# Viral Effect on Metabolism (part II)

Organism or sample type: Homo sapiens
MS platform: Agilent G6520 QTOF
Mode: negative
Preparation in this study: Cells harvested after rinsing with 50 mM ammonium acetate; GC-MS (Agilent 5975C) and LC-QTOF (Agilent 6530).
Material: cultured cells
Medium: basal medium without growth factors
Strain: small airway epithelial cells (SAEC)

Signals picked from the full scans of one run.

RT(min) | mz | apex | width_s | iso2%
0.15 | 366.052 | 1.5e3 | 97 | -
0.17 | 504.234 | 1.1e3 | 8 | -
0.19 | 439.111 | 1.3e3 | 12 | -
0.22 | 344.996 | 1.3e3 | 11 | -
0.27 | 361.190 | 1.4e3 | 82 | -
0.32 | 489.296 | 1.2e3 | 18 | -
0.32 | 277.059 | 1.1e3 | 7 | -
0.34 | 304.170 | 1.5e3 | 47 | -
0.35 | 352.091 | 1.4e3 | 33 | -
0.37 | 265.028 | 1.4e3 | 5 | -
0.37 | 195.043 | 1.3e3 | 10 | -
0.39 | 210.924 | 1.2e3 | 12 | -
0.44 | 121.027 | 1.8e3 | 8 | -
0.44 | 312.991 | 1.5e3 | 8 | -
0.44 | 276.051 | 1.2e3 | 9 | -
0.47 | 257.046 | 1.3e3 | 20 | -
0.49 | 285.264 | 1.2e3 | 12 | -
0.50 | 276.049 | 1.5e3 | 39 | -
0.50 | 301.072 | 1.1e3 | 14 | -
0.50 | 117.000 | 1.1e3 | 19 | -
0.52 | 461.291 | 1.6e3 | 10 | -
0.54 | 287.044 | 1.3e3 | 6 | -
0.55 | 475.294 | 1.2e3 | 38 | -
0.57 | 185.155 | 1.1e3 | 42 | -
0.59 | 267.230 | 1.2e3 | 77 | -
0.60 | 366.107 | 1.1e3 | 22 | -
0.62 | 117.000 | 1.4e3 | 61 | -
0.62 | 212.071 | 1.2e3 | 11 | -
0.64 | 407.278 | 1.4e3 | 85 | -
0.67 | 210.920 | 1.5e3 | 53 | -
0.67 | 297.152 | 1.3e3 | 41 | -
0.67 | 156.949 | 1.2e3 | 21 | -
0.67 | 446.265 | 1.1e3 | 6 | -
0.69 | 459.307 | 1.3e3 | 47 | -
0.70 | 121.031 | 2.0e3 | 9 | -
0.74 | 248.049 | 2.3e3 | 22 | -
0.75 | 196.998 | 1.8e3 | 11 | -
0.77 | 339.197 | 1.6e3 | 60 | -
0.79 | 344.993 | 1.5e3 | 16 | -
0.80 | 261.126 | 1.6e3 | 81 | -
